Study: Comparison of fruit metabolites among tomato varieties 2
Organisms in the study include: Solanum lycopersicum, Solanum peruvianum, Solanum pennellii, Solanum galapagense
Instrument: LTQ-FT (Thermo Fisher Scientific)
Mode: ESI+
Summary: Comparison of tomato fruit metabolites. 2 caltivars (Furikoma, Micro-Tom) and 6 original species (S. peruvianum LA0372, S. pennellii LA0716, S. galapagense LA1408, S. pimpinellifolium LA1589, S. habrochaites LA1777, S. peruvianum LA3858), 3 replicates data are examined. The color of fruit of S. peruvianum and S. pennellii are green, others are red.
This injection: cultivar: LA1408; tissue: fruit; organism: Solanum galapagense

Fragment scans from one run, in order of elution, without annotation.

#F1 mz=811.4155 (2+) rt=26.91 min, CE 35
strong (>30%): 736.7787 680.6042 737.4776
medium (5-30%): 788.5264 1165.5486 666.3153 679.9441 723.0013 793.6588 1066.5337 1164.4739 1222.5449 1166.5081 728.0494
weak (<5%): 1065.5059 1221.5154 666.9840 802.1194

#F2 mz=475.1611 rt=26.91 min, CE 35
strong (>30%): 354.1525
medium (5-30%): 353.2408

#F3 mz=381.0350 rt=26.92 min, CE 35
strong (>30%): 312.9465 311.9723

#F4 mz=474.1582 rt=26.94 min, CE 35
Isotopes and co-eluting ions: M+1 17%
strong (>30%): 353.1699

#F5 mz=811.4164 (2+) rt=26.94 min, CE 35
strong (>30%): 736.7953 680.2671 737.4748
medium (5-30%): 788.4140 1165.5037 681.0058 666.2033 722.8769 1066.4941 794.0035 1222.5009 1164.5149 723.5543 1166.5649
weak (<5%): 793.2673 728.5246 1065.4385 802.2855

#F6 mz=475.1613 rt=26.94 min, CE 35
strong (>30%): 354.1611
medium (5-30%): 353.2029
weak (<5%): 313.2685

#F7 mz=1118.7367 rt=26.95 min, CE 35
strong (>30%): 860.2271 1028.8029 964.1760 952.1907 446.3720

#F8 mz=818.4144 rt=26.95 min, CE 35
strong (>30%): 786.5673 736.5471 777.7979 679.8283
medium (5-30%): 665.9725 680.4528 778.4901 722.5478 800.7873 744.7261 801.5806 472.2076 808.3629 687.7220 571.3060 795.9233 727.4886
weak (<5%): 642.5185 809.6028

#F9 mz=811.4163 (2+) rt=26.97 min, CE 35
strong (>30%): 736.7549 680.1662
medium (5-30%): 737.4514 788.4940 1165.5012 680.9535 722.7532 666.3496 1164.6252 1222.4558 1066.5693 1166.4719 728.0163
weak (<5%): 723.4875 793.4129 1065.7872 802.1636 667.0648

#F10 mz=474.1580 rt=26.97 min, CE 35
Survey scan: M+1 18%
strong (>30%): 353.1677

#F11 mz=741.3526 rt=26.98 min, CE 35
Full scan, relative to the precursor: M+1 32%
strong (>30%): 553.4401 475.1321 723.2294 600.1641 575.7179 681.4115 599.4058 695.3000 303.1931 457.1190 722.4365 612.6899 696.5000 514.6115
medium (5-30%): 437.9923 566.4677 438.9400 697.3619 319.1306 679.7504 500.7228 398.2959

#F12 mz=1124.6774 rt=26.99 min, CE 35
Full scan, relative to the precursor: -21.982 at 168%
strong (>30%): 1066.5884
medium (5-30%): 1106.7374 1065.8480 995.5890

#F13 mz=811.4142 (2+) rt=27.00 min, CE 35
strong (>30%): 736.7493 680.2565 737.4675
medium (5-30%): 788.4888 1165.4742 680.9949 722.9560 666.2593 794.0186 1222.5092 1066.4375 1166.5125 727.9125 793.2537 1164.3966
weak (<5%): 1221.4512 1065.4062

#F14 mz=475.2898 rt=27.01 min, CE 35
strong (>30%): 313.2049 295.1847 297.1548
medium (5-30%): 279.3452 354.1713 277.2998 439.2198 457.2130 421.3383
weak (<5%): 319.2477 353.1910 337.1379 403.3303

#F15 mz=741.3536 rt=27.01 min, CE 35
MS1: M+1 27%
strong (>30%): 578.7054 591.5838 722.7131 479.1196 700.4400 704.8201 695.3886 567.2085 696.7776 561.6507 492.9907
medium (5-30%): 600.5881 694.7685 573.4420 612.4178 558.2869 599.5853 697.4753 623.9365 602.9390

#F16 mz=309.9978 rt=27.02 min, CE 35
strong (>30%): 281.9719 246.0208 267.8938
medium (5-30%): 244.0168 203.9704 201.9854 247.1814 177.0880 208.0344
weak (<5%): 291.2457 209.0396

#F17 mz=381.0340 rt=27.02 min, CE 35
strong (>30%): 312.9749 311.9790

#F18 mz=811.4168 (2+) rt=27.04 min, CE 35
strong (>30%): 736.8115 680.4847 737.4492
medium (5-30%): 1165.5356 788.4509 666.2290 723.3426 793.6661 679.7880 1222.5172 1066.5032 1164.4928 1166.5520 728.1164 1065.4064 722.5705
weak (<5%): 789.2942 802.4644 794.3914

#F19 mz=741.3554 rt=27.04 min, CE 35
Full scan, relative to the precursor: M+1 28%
strong (>30%): 722.9891 456.7909 329.0873 461.2780 431.7073 486.1952 704.6573
medium (5-30%): 608.3448 732.8820 600.2344 438.9926 388.2173 695.0912 330.3862 457.4865 301.0986 599.4902 579.0512 474.5390 604.1039 406.1808 460.6566

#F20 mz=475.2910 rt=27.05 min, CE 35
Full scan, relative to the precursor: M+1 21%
strong (>30%): 313.2774 295.2797 297.2424
medium (5-30%): 279.2070 457.2002 277.3339 354.2274 421.3213
weak (<5%): 439.3849

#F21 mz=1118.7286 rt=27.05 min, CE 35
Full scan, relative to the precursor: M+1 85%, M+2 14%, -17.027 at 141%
strong (>30%): 1100.3922 1083.2418
medium (5-30%): 884.0367 679.1556 517.1847

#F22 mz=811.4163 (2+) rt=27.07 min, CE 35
strong (>30%): 736.7771 680.2369 737.4695
medium (5-30%): 1165.4994 788.2650 680.9633 666.2223 722.7766 793.7155 1222.5244 1164.5156 788.9756 1066.5227 727.9879
weak (<5%): 1221.6165

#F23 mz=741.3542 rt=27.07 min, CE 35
strong (>30%): 724.2554 659.3165 600.1867 599.0461 723.0000 515.4529 620.3804
medium (5-30%): 627.4226 535.1323 579.4958 313.2342 267.2095 557.4859 622.0527 457.0951 496.6053 679.3874 573.1729 680.7079 593.2988 662.8356 526.1273

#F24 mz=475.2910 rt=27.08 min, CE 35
strong (>30%): 313.2765 295.2971 297.1398
medium (5-30%): 279.2676 354.1494 439.2545 277.2430 457.3316 421.3216 319.2851

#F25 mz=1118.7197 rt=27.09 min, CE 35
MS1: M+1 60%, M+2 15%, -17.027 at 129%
strong (>30%): 836.9570 942.2933 771.4916 595.5690 816.1750
medium (5-30%): 501.2490 608.5325 1074.6602 807.4738 987.5461

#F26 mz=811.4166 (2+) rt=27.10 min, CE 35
strong (>30%): 736.7819 680.3219 737.4579
medium (5-30%): 788.5047 1165.5667 666.2529 722.8638 1222.4840 794.0063 1164.5248 728.2312 1066.4056
weak (<5%): 1166.5942 723.5264 793.3231 1065.4401

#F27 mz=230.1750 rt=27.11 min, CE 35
strong (>30%): 212.1664

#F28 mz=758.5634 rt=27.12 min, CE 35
strong (>30%): 474.9521 461.0618 492.5974 439.1035 740.4916 456.9390 722.8160 478.8620 741.2737
medium (5-30%): 231.1648 678.3578 315.3730 726.4083 575.5648 493.2411 502.5831 443.1752 722.1170 355.3135 520.2223 369.2622 577.9532

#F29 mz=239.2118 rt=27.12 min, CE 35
strong (>30%): 221.0786 211.0297 230.1970 193.1143 133.1596 157.0184 203.1737 109.1135
medium (5-30%): 143.0494 89.1051 167.9288 158.1664 166.1835 168.9718 230.9445 180.1170 227.0508 198.0833 195.0047 198.8916 203.8818 181.1640

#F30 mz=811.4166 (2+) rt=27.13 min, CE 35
strong (>30%): 736.7693 680.3707 737.4937
medium (5-30%): 788.5527 722.9589 1165.5952 666.2069 1164.6776 793.5842 728.0746 1066.4923 1222.4933 681.3344
weak (<5%): 1221.4152 666.9479

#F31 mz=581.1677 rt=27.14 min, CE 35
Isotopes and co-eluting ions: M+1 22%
strong (>30%): 273.1703 309.1221 291.0479 315.0901
medium (5-30%): 562.9175 368.3013 381.0983 195.1506 165.1829 399.0334 548.2922 551.6088 367.2034 455.0021 363.1085 571.6229 339.0461 545.1000
weak (<5%): 419.1019 527.1131

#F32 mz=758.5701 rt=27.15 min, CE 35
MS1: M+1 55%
strong (>30%): 460.9230 493.2386 722.4732 478.4390 701.4743 439.1746 740.4552 636.6292 231.1951 475.2687
medium (5-30%): 248.7701 502.5267 496.2686 281.0381 713.2264 456.8484 272.9719 743.9020 698.1638 520.6191 442.8467 324.6656

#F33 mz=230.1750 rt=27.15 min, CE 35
strong (>30%): 212.1461
medium (5-30%): 147.0987

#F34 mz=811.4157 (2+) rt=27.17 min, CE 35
strong (>30%): 737.2198 680.4355 736.5941
medium (5-30%): 788.4797 1165.5413 666.3792 722.7763 1164.6538 679.8024 793.6860 1222.5560 1066.4546 1166.5461 728.4734
weak (<5%): 1221.3708

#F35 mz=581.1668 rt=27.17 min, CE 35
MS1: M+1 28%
strong (>30%): 273.1677 309.0150 291.1868 315.0963
medium (5-30%): 563.0265 195.1164 381.2166 368.3376 419.0189 165.1376 363.0060 297.0181 454.9503 399.1798 548.4551 351.1903 562.3763 367.2950
weak (<5%): 545.0331 261.0813 249.0033

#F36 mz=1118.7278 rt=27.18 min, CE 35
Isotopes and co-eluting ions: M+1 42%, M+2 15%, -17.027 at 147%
strong (>30%): 714.2797 614.5649 646.2923
medium (5-30%): 1100.7872

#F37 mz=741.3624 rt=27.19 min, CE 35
strong (>30%): 553.7032 722.8377 599.5344 644.5693 659.8391 598.4997 654.5168 724.3051 714.9033 650.5433 435.3583
medium (5-30%): 600.3430 697.0857 597.7336 321.1105 593.0187 704.7980 461.1635 587.2711 721.0945 723.5566 699.7562

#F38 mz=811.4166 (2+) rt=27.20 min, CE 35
strong (>30%): 736.7985 680.2441 737.5606
medium (5-30%): 788.4621 1165.5815 680.9791 722.7612 666.1295 1164.6655 793.5729 1222.6035 1066.5481 728.2479 723.4907 666.8968
weak (<5%): 1065.5215 1166.6865 1221.7039

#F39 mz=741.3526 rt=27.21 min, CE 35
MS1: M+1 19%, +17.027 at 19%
strong (>30%): 723.2739
medium (5-30%): 694.9355 722.5061 617.1070 599.7638 501.4802 275.2150 380.3927 213.0545 490.1874 579.3287 415.2352 600.5879 648.9998 417.1452

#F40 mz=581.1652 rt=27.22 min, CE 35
strong (>30%): 273.1587 309.0686 291.1599
medium (5-30%): 315.1406 368.2522 563.0565 367.3102 165.1440 571.5491 398.9620 195.0921 381.1478 548.1670 549.1102 545.0192 419.0562 551.5980 527.0602
weak (<5%): 363.0753 455.0592

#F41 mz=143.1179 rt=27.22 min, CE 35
strong (>30%): 124.9960
medium (5-30%): 102.0767 134.0918 97.0926

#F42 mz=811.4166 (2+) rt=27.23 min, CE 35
strong (>30%): 736.7973 680.6309 737.4731
medium (5-30%): 788.5610 680.0107 1165.5322 723.1332 666.1299 1164.5934 728.1263 1222.4934 1166.5522 794.1334 1066.5459 1065.5342 995.3939
weak (<5%): 1221.5295 308.1701 793.2983 802.1970

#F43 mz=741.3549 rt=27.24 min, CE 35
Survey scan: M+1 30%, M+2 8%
strong (>30%): 553.4518 600.1159 704.3015 695.3544 713.1072
medium (5-30%): 697.3446 579.1926 724.1818 523.5894 598.6800 468.0134 420.0427 446.8253 627.3535 709.1544 668.7985 591.9887 552.1049 484.9825 593.3793 314.2166 560.5471

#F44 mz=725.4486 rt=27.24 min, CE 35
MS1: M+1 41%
strong (>30%): 679.1945 664.7175 554.1076 487.4402 399.8842 671.3841 516.5139 625.2951 637.2300 545.3615 681.3953
medium (5-30%): 431.3780 407.0816 607.1249 599.1425 337.2570 422.7590 452.3574 707.5692

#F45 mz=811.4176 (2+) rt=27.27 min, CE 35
strong (>30%): 736.9000 680.3732
medium (5-30%): 788.5589 723.0324 1165.5106 666.1763 1222.5526 1164.4813 728.1772 793.6791 1066.4270
weak (<5%): 1166.4800 737.8829 666.8317

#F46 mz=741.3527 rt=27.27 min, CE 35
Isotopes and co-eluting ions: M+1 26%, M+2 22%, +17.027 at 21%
strong (>30%): 337.1960 560.8712 554.5838 548.0616 562.3651 627.6982 310.2491 385.1907 702.7627 539.4822 666.4871 558.3797 607.5373 615.3032 255.2061 686.8697 724.4345
medium (5-30%): 500.5095 630.3845 602.4167 497.3961 600.6985

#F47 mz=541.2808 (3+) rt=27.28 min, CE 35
strong (>30%): 736.4841
medium (5-30%): 491.3644 525.6305 509.6841

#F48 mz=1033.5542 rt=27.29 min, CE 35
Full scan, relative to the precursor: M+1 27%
strong (>30%): 989.2876 570.0641 559.5342 1017.4369
medium (5-30%): 501.5302 1016.5469 925.8496 566.9756 979.2019 679.0287

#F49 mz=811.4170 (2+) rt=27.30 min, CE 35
strong (>30%): 736.9343 680.2991
medium (5-30%): 1165.4976 788.3101 666.1574 681.0158 722.9885 793.7285 789.0167 1066.4690 1166.4680 728.0359 1222.6215
weak (<5%): 1164.5507 667.0226

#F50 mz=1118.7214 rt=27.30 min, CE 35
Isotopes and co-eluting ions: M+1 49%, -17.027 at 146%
strong (>30%): 1087.5106 594.0549
medium (5-30%): 713.6286 592.5410 905.7032 654.3162

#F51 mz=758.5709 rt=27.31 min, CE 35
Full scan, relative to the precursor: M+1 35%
strong (>30%): 439.2452 677.2363 740.6712 461.0455 746.9284 421.0940 456.8593 591.5780 496.6674 501.8847 475.1248 281.3355 722.9782 502.8010 339.4066
medium (5-30%): 492.2535 437.4996 462.4630 575.2186 479.1105 652.7104 569.7772

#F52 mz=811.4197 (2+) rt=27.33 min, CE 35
strong (>30%): 736.7626 680.2846 737.4609
medium (5-30%): 788.6041 666.4733 1165.5349 681.0258 722.8015 1164.5930 793.7026 1166.5034 1222.5200 1066.4204 723.4752 728.4888 1065.4835
weak (<5%): 995.4279 802.1086

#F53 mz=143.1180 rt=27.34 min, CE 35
strong (>30%): 125.0505
medium (5-30%): 102.0676 134.0155

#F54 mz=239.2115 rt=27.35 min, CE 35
strong (>30%): 133.0901 221.0758 230.1769 202.2159 222.9618 197.2314 208.2085 203.0259 193.0861
medium (5-30%): 221.8926 204.1004 177.2243 211.0616 169.0942 216.1746 159.1550 212.1315 224.0208 209.2443 121.1261 174.9876 183.0311

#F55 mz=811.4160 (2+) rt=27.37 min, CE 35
strong (>30%): 736.7427 680.1939 737.4117
medium (5-30%): 788.5292 1165.5027 680.9153 722.9632 666.1977 1222.5245 794.0676 1066.5198 1164.4851 802.1652 1166.4918 728.0972
weak (<5%): 1065.5076 1221.5975 666.8866 671.6108

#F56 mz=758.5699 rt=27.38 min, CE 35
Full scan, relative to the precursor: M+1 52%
strong (>30%): 493.1449 461.1681 596.3336 740.0626 696.2770 341.1605 478.3329 740.9013 503.0099 683.7503 623.8823
medium (5-30%): 478.9988 636.0170 704.6638 576.4262 249.0640 401.1134 502.4066 577.9825 617.4075 594.3784 698.2790

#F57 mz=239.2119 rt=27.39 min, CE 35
strong (>30%): 221.0621 195.1611 133.0645 124.0051
medium (5-30%): 143.1045 91.0839 193.0591 182.9814 211.2400 208.2074 131.0396 215.0150 204.1353 155.0505 224.2719 168.9448 171.0653 151.1267 144.1431 167.1678 198.2506 167.8883

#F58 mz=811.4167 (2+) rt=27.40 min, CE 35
strong (>30%): 736.9415 680.2132
medium (5-30%): 788.5418 1165.4686 722.9117 666.1100 680.9955 1222.5051 1066.4285 793.6903 1164.4995
weak (<5%): 728.1137 737.9984 1166.5237 995.5178

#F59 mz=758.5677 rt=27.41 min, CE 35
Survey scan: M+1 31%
strong (>30%): 502.3962 496.1679 596.3233 281.1956 421.1567 740.6566 746.1229 722.9173 439.2760 461.0011 643.7625
medium (5-30%): 607.7153 506.2354 493.1594 284.2938 341.1408 611.2335 245.2382 721.1689 735.5182 645.3342 395.0527

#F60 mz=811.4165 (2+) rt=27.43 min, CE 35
strong (>30%): 736.9036 680.2073
medium (5-30%): 788.2939 1165.4719 680.9963 666.2390 722.7415 793.6648 1222.5325 737.8798 1066.4773 789.0388 1164.4789 723.5095 1166.4299
weak (<5%): 1065.4973 667.0479

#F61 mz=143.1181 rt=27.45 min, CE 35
strong (>30%): 125.1208
medium (5-30%): 102.0150 134.0279

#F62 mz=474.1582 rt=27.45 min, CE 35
strong (>30%): 353.1260

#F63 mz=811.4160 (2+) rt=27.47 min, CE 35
strong (>30%): 736.9210 680.3997
medium (5-30%): 788.4987 722.9674 1165.4731 666.2661 793.5790 1164.5836 1066.4781 1222.5504
weak (<5%): 1166.5239 1065.5054 728.4206
